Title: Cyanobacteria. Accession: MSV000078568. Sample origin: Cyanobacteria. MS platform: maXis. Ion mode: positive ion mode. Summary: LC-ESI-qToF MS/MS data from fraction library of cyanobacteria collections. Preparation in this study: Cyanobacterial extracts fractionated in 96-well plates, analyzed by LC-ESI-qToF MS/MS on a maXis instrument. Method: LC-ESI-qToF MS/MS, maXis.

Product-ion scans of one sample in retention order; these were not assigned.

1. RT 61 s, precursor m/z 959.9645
strong (>30%): 959.966
weak (<5%): 432.841 731.713 775.306 828.126 831.153 862.544 868.581 883.112 909.406 940.854 944.288 958.004 958.210 958.278

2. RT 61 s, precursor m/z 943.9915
strong (>30%): 943.989
medium (5-30%): 415.852 682.646 693.725 726.125 763.679 823.670 939.206

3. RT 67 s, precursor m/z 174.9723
strong (>30%): 97.994 106.999 116.005 146.006
medium (5-30%): 98.994 101.003 117.000 125.010 136.046 137.001 137.999 140.943 146.103 147.004 156.962 158.113 158.971 174.972
weak (<5%): 100.081 115.936 153.999 158.003

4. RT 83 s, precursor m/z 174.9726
strong (>30%): 97.994 106.999 116.004 137.000 146.006
medium (5-30%): 98.995 100.077 107.997 116.970 117.002 125.010 131.121 133.997 134.943 134.977 137.999 141.019 147.006 156.961 159.026 168.963 174.972

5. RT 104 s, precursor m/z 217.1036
strong (>30%): 217.104
medium (5-30%): 134.985 137.999 139.004 146.007 147.004 154.014 173.086 174.977 177.004 178.946 194.946 196.962 215.086
weak (<5%): 132.078 134.089 139.076 141.000 141.114 176.008 185.083 204.978

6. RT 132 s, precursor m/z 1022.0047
strong (>30%): 943.989 944.984
medium (5-30%): 101.001 395.482 481.006 498.482 507.507 519.985 558.490 558.972 560.483 734.380 815.999 825.538 832.570 833.679 836.180 944.103 946.004

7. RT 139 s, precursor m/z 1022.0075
strong (>30%): 943.990
medium (5-30%): 103.062 463.506 482.359 506.038 513.809 519.486 545.939 876.446 896.618 944.995 945.991 946.043 1002.962 1013.491

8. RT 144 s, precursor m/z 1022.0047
strong (>30%): 943.990
medium (5-30%): 497.296 509.815 519.478 520.489 528.507 944.994 945.996
weak (<5%): 101.002 107.031 442.982 451.493 508.512 510.826 529.990 565.977 575.472 616.159 732.698 801.171 858.981 922.020

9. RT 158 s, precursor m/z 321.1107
strong (>30%): 303.099 321.109
medium (5-30%): 123.077 162.971 180.985 198.990 242.981 245.110 267.120 285.125 293.943 304.102 305.096 319.221
weak (<5%): 163.979 179.043 182.004 184.085 213.111 214.915 290.971 303.024

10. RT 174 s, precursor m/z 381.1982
strong (>30%): 381.199
medium (5-30%): 103.062 152.076 152.996 182.052 185.116 186.121 219.094 228.185 269.123 269.152 271.102 275.187 283.105 288.116 298.083 301.139 327.088 343.151 371.674 379.174 379.202

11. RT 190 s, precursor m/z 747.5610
strong (>30%): 729.543 747.556
medium (5-30%): 105.068 173.133 191.107 298.227 449.820 494.411 564.844 594.258 618.097 634.785 657.509 675.519 693.554 694.530 704.534 711.529 712.544 730.547 744.390 745.261

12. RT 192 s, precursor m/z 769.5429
strong (>30%): 769.544
medium (5-30%): 399.131 511.222 515.226 586.232 660.253 664.623 696.910 704.117 726.875
weak (<5%): 192.096 251.092 293.104 414.051 427.108 452.233 454.238 465.218 507.059 509.172 671.442 682.193

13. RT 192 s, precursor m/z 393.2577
strong (>30%): 393.258
medium (5-30%): 128.107 134.101 161.089 166.961 194.091 234.184 240.140 262.304 279.192 285.192 288.100 300.200 344.247 349.180 349.957 353.156 357.235 363.243 376.243 384.269 391.205

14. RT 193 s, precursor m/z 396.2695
strong (>30%): 393.256 393.759 394.261 396.271
medium (5-30%): 203.110 210.078 232.062 234.184 245.108 258.091 293.179 298.193 319.078 329.714 338.232 351.232 366.733 375.245 375.744 377.247 384.754 394.757

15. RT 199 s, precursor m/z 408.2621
strong (>30%): 408.261
medium (5-30%): 129.067 132.050 199.054 208.098 213.124 237.082 239.121 253.156 261.193 272.194 286.143 286.184 295.193 301.063 316.134 331.226 341.733 357.210 399.831 406.175 406.235

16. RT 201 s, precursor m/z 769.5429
strong (>30%): 769.542
weak (<5%): 166.075 173.133 211.202 258.091 298.196 299.676 318.180 345.223 366.240 382.248 384.261 384.776 393.256 409.266 671.431 672.439 751.529 754.898 766.538 767.038 767.526

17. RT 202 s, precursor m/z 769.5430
strong (>30%): 769.543
weak (<5%): 280.182 344.252 375.251 393.256 393.754 671.429 751.530 752.533 766.538 767.032 767.531 768.036

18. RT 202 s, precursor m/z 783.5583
strong (>30%): 783.558
weak (<5%): 280.116 296.200 341.200 342.746 351.176 368.749 372.239 400.257 671.434 673.446 699.282 747.563 748.568 761.582 765.546 766.556 767.732 780.580 781.051 781.203 781.542

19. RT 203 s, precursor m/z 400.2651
strong (>30%): 400.265
medium (5-30%): 211.133 212.198 265.112 335.701 373.746 391.261 391.768
weak (<5%): 123.120 141.047 152.091 167.036 227.092 235.099 243.087 332.216 344.198 373.244 382.253 382.755 383.232 392.239

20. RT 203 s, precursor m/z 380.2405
strong (>30%): 380.241
medium (5-30%): 133.102 161.131 187.146 196.161 234.180 240.198 240.932 271.202 274.212 286.750 295.249 300.745 305.274 309.248 318.254 319.263 327.255 335.246 336.258 337.277 378.269

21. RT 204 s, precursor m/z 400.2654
strong (>30%): 400.264
medium (5-30%): 382.255 383.238 391.261 391.762
weak (<5%): 189.123 201.107 267.124 299.211 307.159 322.175 327.185 335.202 336.189 342.241 363.125 365.159 374.230 382.755 384.262 392.683 393.253

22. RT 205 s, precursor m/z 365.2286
strong (>30%): 365.228
medium (5-30%): 363.211
weak (<5%): 138.054 140.136 167.036 189.167 201.087 208.144 215.175 226.160 234.177 247.206 250.717 251.121 273.182 283.225 293.234 301.177 303.093 329.208 332.188 336.901

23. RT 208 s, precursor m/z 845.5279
strong (>30%): 799.522 800.522
medium (5-30%): 283.121 297.147 299.150 395.240 400.253 414.266 644.277 685.409 687.398 688.407 751.103 783.551 799.286 801.525 805.515 807.533 808.005 842.520 843.500 845.524

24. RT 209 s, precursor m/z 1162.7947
strong (>30%): 400.265 402.222 780.549 783.559 784.563 1162.787
medium (5-30%): 315.233 382.259 399.258 400.771 401.264 401.775 402.761 403.221 404.089 687.404 781.066 782.055 783.146 785.557 799.511 1117.332

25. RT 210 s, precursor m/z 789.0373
strong (>30%): 785.564 786.567
medium (5-30%): 761.578 784.555 787.477 789.039
weak (<5%): 138.125 208.098 283.092 352.262 353.234 393.204 400.775 437.195 499.413 508.046 586.275 617.792 671.537 685.351 724.307 781.631

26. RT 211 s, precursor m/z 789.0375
strong (>30%): 785.562 786.568
medium (5-30%): 784.559
weak (<5%): 140.066 245.242 268.219 273.184 301.218 325.251 334.254 391.730 410.273 412.106 451.218 515.588 632.335 685.347 761.562 762.566 773.119 785.422 785.904

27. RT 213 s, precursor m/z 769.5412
strong (>30%): 769.542
medium (5-30%): 161.139 194.140 309.215 327.704 335.201 351.751 359.199 373.761 375.761 379.222 383.267 393.283 400.271 561.361 671.444 747.523 762.586 765.577 766.584 767.524 767.572

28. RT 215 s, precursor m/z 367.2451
strong (>30%): 367.244
medium (5-30%): 142.125 156.130 186.105 210.188 212.197 230.195 247.153 271.066 273.184 283.889 289.145 297.104 302.055 322.065 328.256 343.229 347.230 350.237 350.293 351.165 359.162

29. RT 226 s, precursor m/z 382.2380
strong (>30%): 137.094 380.241 382.240
medium (5-30%): 109.101 145.099 229.192 259.216 273.186 279.213 280.205 286.243 300.250 301.287 309.246 309.756 310.258 315.024 315.230 318.249 318.754 327.257 364.268

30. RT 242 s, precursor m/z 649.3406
strong (>30%): 649.338
medium (5-30%): 100.075 170.080 179.033 210.139 235.134 247.043 308.075 357.164 368.955 393.287 421.112 437.197 463.223 487.290 506.414 524.283 526.778 551.263 568.043 600.080 615.343

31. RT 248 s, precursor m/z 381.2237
strong (>30%): 381.224
medium (5-30%): 378.259 379.259
weak (<5%): 172.918 183.067 205.086 208.121 216.089 221.115 227.071 232.930 234.182 279.160 285.952 303.167 308.921 342.049 348.057 362.163 363.211 378.373 379.195

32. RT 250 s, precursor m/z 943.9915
strong (>30%): 943.992
medium (5-30%): 309.061 392.013 393.255 573.240 607.729 626.114 634.188 667.237 677.797 685.133 730.147 751.457 754.909 839.124 844.645 867.659 877.749

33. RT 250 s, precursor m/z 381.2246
strong (>30%): 381.225
medium (5-30%): 161.129 205.060 210.078 233.109 234.186 235.183 244.043 259.212 261.720 283.188 312.011 312.883 330.893 350.173 364.211 364.864 366.913 378.259 379.191 379.266 379.334

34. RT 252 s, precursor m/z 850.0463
strong (>30%): 437.191
medium (5-30%): 427.219 438.198 439.199 498.157 528.187 620.514 649.937 681.808 721.214 734.919 741.755 754.865 778.396 803.855 807.997 815.601 850.046
weak (<5%): 225.132 365.226 553.738 809.000

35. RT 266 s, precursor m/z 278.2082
strong (>30%): 278.209
medium (5-30%): 116.930 132.997 133.061 134.952 134.978 149.025 157.137 162.093 167.072 180.944 183.041 197.099 208.113 215.925 215.955 221.942 233.948 236.957 252.949 259.128 276.126

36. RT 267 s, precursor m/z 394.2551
strong (>30%): 394.255
medium (5-30%): 128.105 135.080 159.064 175.016 183.058 218.901 235.181 242.160 250.065 317.168 318.975 329.204 331.955 341.785 349.075 349.302 350.289 357.903 366.859 375.240 391.659

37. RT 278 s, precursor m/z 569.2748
strong (>30%): 569.274
medium (5-30%): 509.256 510.258 541.282
weak (<5%): 294.936 376.738 407.181 409.247 423.216 435.219 467.780 469.251 481.225 482.226 495.234 497.289 508.237 509.981 538.250 552.256 566.247 567.244

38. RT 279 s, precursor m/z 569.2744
strong (>30%): 569.275
medium (5-30%): 509.252
weak (<5%): 287.141 416.400 423.217 468.250 481.227 481.258 482.243 495.238 496.245 510.258 511.267 523.035 530.000 538.251 539.253 541.220 541.279 542.285 551.259 567.256

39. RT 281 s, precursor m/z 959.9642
strong (>30%): 959.967
weak (<5%): 133.985 165.097 171.062 275.174 383.045 434.225 523.359 761.629 769.786 808.178 818.230 842.622 862.667 871.557 887.666 894.344 896.208 904.940 911.574 939.316 958.013

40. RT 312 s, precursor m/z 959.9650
strong (>30%): 959.963
weak (<5%): 271.092 282.974 364.264 397.173 468.038 597.693 663.720 704.951 712.698 771.271 788.239 817.444 820.634 840.208 847.748 875.309 879.814 880.446 882.443 886.931 911.772

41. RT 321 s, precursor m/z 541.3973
strong (>30%): 343.239 480.483 498.492 498.996 507.497 541.401
medium (5-30%): 344.240 451.501 481.471 499.976 500.992 508.001 509.994 510.080 510.505 510.997 519.006 519.498 528.495 529.007 538.301 539.340

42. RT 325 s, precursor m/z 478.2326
strong (>30%): 478.231
medium (5-30%): 77.007 140.078 158.968 226.954 230.935 268.966 323.216 347.178 370.080 378.815 381.065 392.841 397.030 406.196 409.077 422.718 428.193 446.045 450.141 450.238 475.313

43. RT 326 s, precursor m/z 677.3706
strong (>30%): 677.370
medium (5-30%): 515.317
weak (<5%): 228.977 328.122 347.004 347.096 347.679 349.191 369.150 397.208 455.120 482.211 495.230 497.158 497.349 516.325 517.331 564.032 596.225 630.224 674.859 675.346

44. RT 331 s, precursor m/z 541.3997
strong (>30%): 489.482 498.491 498.992 507.496 510.002 541.398
medium (5-30%): 300.162 343.235 451.492 480.482 480.983 499.051 499.496 500.052 507.610 508.000 510.509 516.506 519.007 519.509 528.492 528.992

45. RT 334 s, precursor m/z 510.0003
strong (>30%): 507.414 508.418
medium (5-30%): 95.092 212.198 213.194 237.226 311.252 337.270 339.280 396.879 396.990 414.193 426.393 437.299 441.513 447.152 451.155 464.355 466.833 469.154 471.230 507.476

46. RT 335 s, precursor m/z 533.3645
strong (>30%): 533.366
medium (5-30%): 207.143 302.747 333.076 370.421 380.241 436.267 451.205 455.100 464.007 466.209 484.022 486.253 488.476 493.517 504.338 505.174 511.011 511.534 518.266 521.516 531.278

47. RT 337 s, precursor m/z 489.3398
strong (>30%): 489.338
medium (5-30%): 138.064 193.987 288.921 367.183 383.156 394.108 413.674 423.828 437.199 446.302 464.226 469.994 475.738 487.282 487.761
weak (<5%): 251.180 349.667 407.854 450.215 475.343 487.017

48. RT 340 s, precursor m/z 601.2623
strong (>30%): 601.260
medium (5-30%): 125.934 198.973 211.981 270.986 300.985 304.144 433.218 506.884 555.232 568.039 576.609 581.259 598.156 599.398
weak (<5%): 115.097 120.006 156.101 496.231 521.125 545.228 583.363

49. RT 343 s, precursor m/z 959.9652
strong (>30%): 959.967
medium (5-30%): 285.915 601.258 602.258 603.270 753.663 814.391 854.832 876.788 957.457
weak (<5%): 230.935 353.211 400.229 401.185 634.207 685.352 835.743 871.662 889.094 905.580 924.811 955.494

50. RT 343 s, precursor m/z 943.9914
strong (>30%): 943.986
medium (5-30%): 135.003 158.966 313.264 406.284 485.801 517.243 601.255 644.752 668.857 816.266 847.719 850.956 851.263 857.710 881.467 895.218 926.761 940.999 941.565 941.644

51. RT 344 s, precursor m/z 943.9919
strong (>30%): 943.988
medium (5-30%): 402.198 464.689 495.274 565.234 601.265 724.901 806.198 821.882 881.704
weak (<5%): 322.164 416.830 426.849 636.159 807.199 825.007 851.774 863.917 865.281 882.673 894.664 919.987

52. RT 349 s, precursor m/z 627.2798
strong (>30%): 627.281
medium (5-30%): 135.052 220.938 228.956 325.215 347.221 493.256 501.896 508.239 533.256 536.251 538.247 539.307 563.258 565.366 586.521 608.262 609.278 610.239 624.469 625.291 625.368

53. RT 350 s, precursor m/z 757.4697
strong (>30%): 757.468
medium (5-30%): 209.087 289.185 292.025 413.315 630.279 686.833 753.778
weak (<5%): 279.224 288.921 359.135 369.200 382.157 597.008 610.761 635.768 663.269 684.248 703.953 709.753 753.542 754.319

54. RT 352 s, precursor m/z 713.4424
strong (>30%): 713.443
medium (5-30%): 149.063 226.948 710.453
weak (<5%): 201.107 313.274 329.251 331.259 386.191 469.262 492.934 504.937 548.248 571.283 573.350 585.249 599.788 670.449 677.367 689.888 699.466 710.389

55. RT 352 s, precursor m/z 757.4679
strong (>30%): 757.469
medium (5-30%): 198.126 226.945 237.110 269.178 273.167 284.882 322.254 333.120 339.287 421.071 437.295 543.264 552.792 557.200 595.035 630.749 678.015 679.057 689.067 689.297 755.549

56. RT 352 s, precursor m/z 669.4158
strong (>30%): 669.414
medium (5-30%): 213.014 246.112 254.967 272.129 294.944 308.142 322.265 331.168 334.913 434.192 439.137 456.310 499.095 532.201 538.201 571.102 585.133 593.220 634.198 649.359 667.301

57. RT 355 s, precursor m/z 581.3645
strong (>30%): 581.365
medium (5-30%): 155.066 201.109 249.153 258.895 259.122 342.053 353.266 383.226 441.137 450.252 498.331 500.818 505.098 516.347 523.222 524.324 539.300 566.029 579.279
weak (<5%): 339.287 406.954

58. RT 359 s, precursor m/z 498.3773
strong (>30%): 498.379
medium (5-30%): 213.203 220.045 225.156 226.951 236.151 237.153 255.193 256.097 300.159 393.173 414.335 444.496 445.189 446.538 458.219 459.229 463.035 480.370 482.251 495.242 495.372

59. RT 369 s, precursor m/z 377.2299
strong (>30%): 377.228
medium (5-30%): 173.018 280.911 282.941 301.191 302.134 331.919 339.174 346.733 354.691
weak (<5%): 142.016 143.128 208.101 251.127 263.120 266.985 270.922 315.367 316.092 342.175 346.937 375.237

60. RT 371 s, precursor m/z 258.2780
strong (>30%): 258.278
medium (5-30%): 144.142 151.145 156.098 199.094 200.923 202.093 207.175 209.926 212.953 216.130 216.983 234.937 237.132 238.962 241.083 249.141 253.067 253.964 256.142
weak (<5%): 228.068 235.932
